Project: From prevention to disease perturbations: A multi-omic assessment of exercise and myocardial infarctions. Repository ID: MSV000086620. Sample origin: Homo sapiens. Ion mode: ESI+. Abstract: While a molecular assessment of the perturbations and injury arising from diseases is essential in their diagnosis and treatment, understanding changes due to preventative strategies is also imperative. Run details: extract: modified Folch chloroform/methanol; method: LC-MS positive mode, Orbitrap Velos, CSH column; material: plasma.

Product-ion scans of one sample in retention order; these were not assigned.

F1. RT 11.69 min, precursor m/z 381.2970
108.9933	31
149.1826	38
157.1807	32
165.1469	101
173.1083	108
175.1607	31
179.1709	51
187.0623	38
195.0131	76
196.2155	45
210.9323	162
212.9285	109
221.2161	105
257.1683	48
261.1548	73
263.0679	41
269.2975	61
271.2562	56
280.1271	252
281.2096	133
282.1847	37
293.2618	74
295.2385	58
296.0400	83
299.1502	73
303.1358	45
321.0386	381
321.9024	127
322.9251	350
323.8527	96
330.9076	59
343.0751	39
345.0844	265
353.7388	87
363.2308	999
364.1198	178

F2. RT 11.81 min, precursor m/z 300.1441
100.1299	38
107.9173	34
111.0351	126
123.0861	60
168.1194	64
172.1810	46
197.1323	97
199.9572	57
226.2241	27
232.1774	75
240.1762	201
242.1142	327
245.1688	38
258.1117	79
259.0375	80
261.9035	31
265.1762	44
272.2506	627
272.8961	99
283.2650	999

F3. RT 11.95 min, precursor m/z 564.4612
265.2354	16
270.3095	999
271.2380	20
321.2240	222
382.2062	18
546.4216	391
547.3516	26

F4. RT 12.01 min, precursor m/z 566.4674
221.1178	19
270.2798	616
271.2828	624
272.2863	66
321.2068	148
322.2102	197
323.2126	31
547.4571	164
548.4597	39
564.4615	88
566.4691	999

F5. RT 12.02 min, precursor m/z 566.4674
322.3828	327
547.5822	999
548.5287	119

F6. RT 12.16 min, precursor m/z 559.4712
277.2307	33
279.1833	56
291.2283	50
293.2861	41
301.2782	41
305.2284	63
315.2336	34
319.2921	83
333.2357	83
347.2998	45
351.2535	42
361.3405	33
363.2042	48
371.3799	66
375.2755	80
377.2844	42
389.2783	75
397.2980	34
403.3144	97
407.3318	34
411.2518	70
415.3000	64
417.3459	173
425.3634	67
429.3332	61
431.3754	43
433.3198	49
443.3657	36
447.3379	98
461.3916	100
475.3295	107
489.4476	108
505.5560	52
523.4450	400
541.4279	999
542.4570	57

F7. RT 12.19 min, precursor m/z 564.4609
265.1353	9
270.2638	502
270.8856	22
288.2321	7
321.1936	153
382.2401	38
546.4399	260
547.3365	13
564.4683	999

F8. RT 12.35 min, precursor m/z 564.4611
265.0761	16
270.2452	588
271.2652	23
288.2609	11
321.1745	202
382.2055	44
478.9910	7
503.3008	8
506.2665	6
507.3803	14
508.3466	21
518.3462	7
527.5858	8
532.4592	7
545.5266	28
546.4731	286
547.3605	44
564.4531	999

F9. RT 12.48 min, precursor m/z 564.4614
265.1938	25
270.3006	999
270.9659	33
321.2302	313
382.2838	49
546.4827	462
547.4974	12

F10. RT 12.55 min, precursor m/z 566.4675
270.2796	495
271.2827	518
272.2860	50
321.2067	152
322.2101	204
323.2125	27
382.2594	21
383.2631	45
547.4568	155
548.4598	35
566.4690	999

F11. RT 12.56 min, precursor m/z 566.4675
271.3321	999
272.3207	75
321.2491	241
322.2487	319
323.2068	39
382.2900	31
383.2808	53
547.4714	763
548.4658	152

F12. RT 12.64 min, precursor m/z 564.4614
265.0929	26
270.2526	999
288.2915	10
321.1664	288
382.2268	38
508.4293	34
545.3659	12
546.4427	413
547.4542	32

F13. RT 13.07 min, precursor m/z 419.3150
113.1296	44
126.0855	23
127.1011	940
141.1024	47
149.0019	96
166.9705	28
261.0853	53
272.8822	12
275.1465	999
279.1960	12
289.1431	43
293.1439	468
307.1222	22
401.3999	29

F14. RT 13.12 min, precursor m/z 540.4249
270.2300	999
288.2825	19
297.1364	105
494.3689	15
522.3978	34
523.3807	16

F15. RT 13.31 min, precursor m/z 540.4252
169.1374	15
270.2470	999
271.2986	12
297.1395	105
298.2586	24
316.3477	18
327.2505	41
397.3140	16
455.3218	15
481.5833	12
494.4601	12
503.5808	14
521.5767	23
522.5820	85
523.3722	92
531.8854	13
540.4213	280

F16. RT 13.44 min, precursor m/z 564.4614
265.1582	24
270.2926	323
321.3014	19
507.5723	40
508.4427	999
509.4084	10
545.5884	18
546.4738	80
547.3812	25

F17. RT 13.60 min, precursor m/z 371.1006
109.1009	10
135.1160	11
147.1172	17
148.1203	12
149.0449	67
161.1326	11
167.0551	11
223.0636	20
266.9991	999
268.9783	44
281.0511	138
285.0096	972
288.2752	11
299.0616	61
339.0382	43
355.0701	994

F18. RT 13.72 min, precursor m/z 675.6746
124.9997	31
184.0733	999
185.0768	283
186.0775	122
321.3148	14
338.3416	31

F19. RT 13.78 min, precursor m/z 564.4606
221.1881	27
265.2596	81
270.2899	999
288.3201	17
321.1927	25
508.4333	232
546.4623	151

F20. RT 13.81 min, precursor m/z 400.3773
129.0744	434
298.2962	999
298.9153	33

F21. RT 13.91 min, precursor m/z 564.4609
221.1032	26
265.1041	86
270.2750	999
288.3097	21
321.2255	19
508.4016	248
546.4970	144
547.3611	13
564.4581	527

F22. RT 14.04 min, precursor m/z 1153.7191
307.0138	209
361.1332	142
470.2602	167
607.4318	234
616.8397	208
869.5317	169
871.6042	327
884.2663	321
886.2885	279
889.2869	163
926.1972	184
942.5929	298
950.4507	345
965.4467	227
967.2166	156
975.4304	320
983.2767	254
985.0372	217
1018.2770	263
1021.5577	190
1033.6774	194
1055.3595	144
1057.3514	176
1065.5781	288
1068.3816	504
1071.4879	595
1093.5165	399
1095.3767	427
1096.2338	191
1109.4629	503
1115.2158	180
1117.5042	284
1125.5562	399
1131.3715	173
1135.0271	444
1135.7024	999

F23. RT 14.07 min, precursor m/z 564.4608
221.1470	14
237.1232	27
265.1309	78
270.2576	959
270.9226	19
288.2700	26
450.3042	18
507.4835	139
508.3741	999
509.1091	27
536.4366	53
546.4297	218

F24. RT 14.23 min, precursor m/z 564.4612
221.1347	15
237.1118	45
265.0865	108
270.2359	999
288.2755	23
316.2958	13
321.2648	22
382.2576	21
450.3409	21
507.4420	132
508.3732	810
508.9917	34
536.3912	57
545.4124	21
546.4369	314
547.3386	51

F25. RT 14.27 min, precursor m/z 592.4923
265.1815	8
298.3359	534
299.2686	19
316.3365	9
321.2029	100
574.4761	184
575.3929	19
592.4837	999

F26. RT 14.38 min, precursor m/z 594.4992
104.1069	54
184.0737	32
298.3108	523
299.3140	624
300.3172	58
321.2064	148
322.2098	173
575.4869	151
576.4909	36
594.5000	999

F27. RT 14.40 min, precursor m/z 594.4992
298.3247	834
299.2775	999
300.2796	114
321.2155	158
322.2069	170
575.4854	591
576.4532	281

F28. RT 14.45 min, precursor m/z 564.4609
221.1028	31
265.0945	112
270.2753	999
288.2437	10
321.1295	24
382.2267	11
507.3022	17
508.3675	239
546.3947	181
547.3448	12

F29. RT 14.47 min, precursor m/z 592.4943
265.0825	23
298.2954	999
299.2820	40
316.3813	12
321.1573	234
322.1924	11
382.2122	52
573.5501	10
574.4686	417
575.4270	48

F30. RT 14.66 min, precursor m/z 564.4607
221.1017	19
237.1356	50
265.1401	115
270.2717	999
270.8923	24
288.2823	18
338.1870	12
382.2352	17
450.3202	16
507.4544	124
508.4124	788
509.3092	11
536.4448	45
546.4498	279
547.3546	14

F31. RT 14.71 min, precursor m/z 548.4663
219.1448	195
270.2408	999
288.2601	15
305.1863	85
492.3711	99
529.6608	11
530.4179	73

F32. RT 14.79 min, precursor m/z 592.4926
265.1698	23
298.3437	999
299.3354	19
321.2267	264
382.2433	37
574.5112	410
575.5169	23

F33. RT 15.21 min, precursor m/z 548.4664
219.1562	259
270.2383	999
270.8491	32
305.1495	126
474.3928	10
492.3827	92
530.3820	39

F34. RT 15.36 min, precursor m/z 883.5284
264.9692	14
282.9479	735
601.5146	335
621.3740	15
622.5828	13
623.5290	999
627.4223	13
641.5450	82
721.5053	13
798.7238	17
823.4316	16
825.5281	12
865.5764	16

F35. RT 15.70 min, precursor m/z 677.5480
124.9998	21
184.0734	999
185.0769	270
186.0776	116

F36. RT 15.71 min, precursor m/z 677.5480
184.0727	999
185.0435	209
186.0544	35
658.5685	110
659.6033	38

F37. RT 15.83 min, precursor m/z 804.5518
183.9688	999
184.9429	12
520.3117	10
620.4117	37
621.4147	44
743.4836	30
744.4815	224
745.4534	225
785.6583	18
786.6009	29

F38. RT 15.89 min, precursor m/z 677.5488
124.9996	24
184.0734	999
185.0769	286
186.0776	124

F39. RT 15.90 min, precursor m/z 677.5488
184.0405	999
184.9947	288
186.0318	110
658.5844	41
659.5199	105

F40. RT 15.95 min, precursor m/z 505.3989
161.2105	42
174.1534	29
249.2507	46
253.0727	33
329.1600	44
331.3268	32
335.2387	37
337.4078	26
361.8509	60
366.2568	30
374.9857	41
377.7895	36
379.2153	108
386.0802	33
387.3651	58
409.3436	67
410.0095	33
411.2971	42
417.0761	67
420.0463	117
420.8720	139
432.2537	37
433.5296	67
444.3955	38
445.4808	130
446.7611	80
447.4116	49
448.4269	46
449.4277	39
461.2283	109
469.5036	40
475.3812	130
487.5203	569
488.4381	66
496.9296	999
497.8070	26
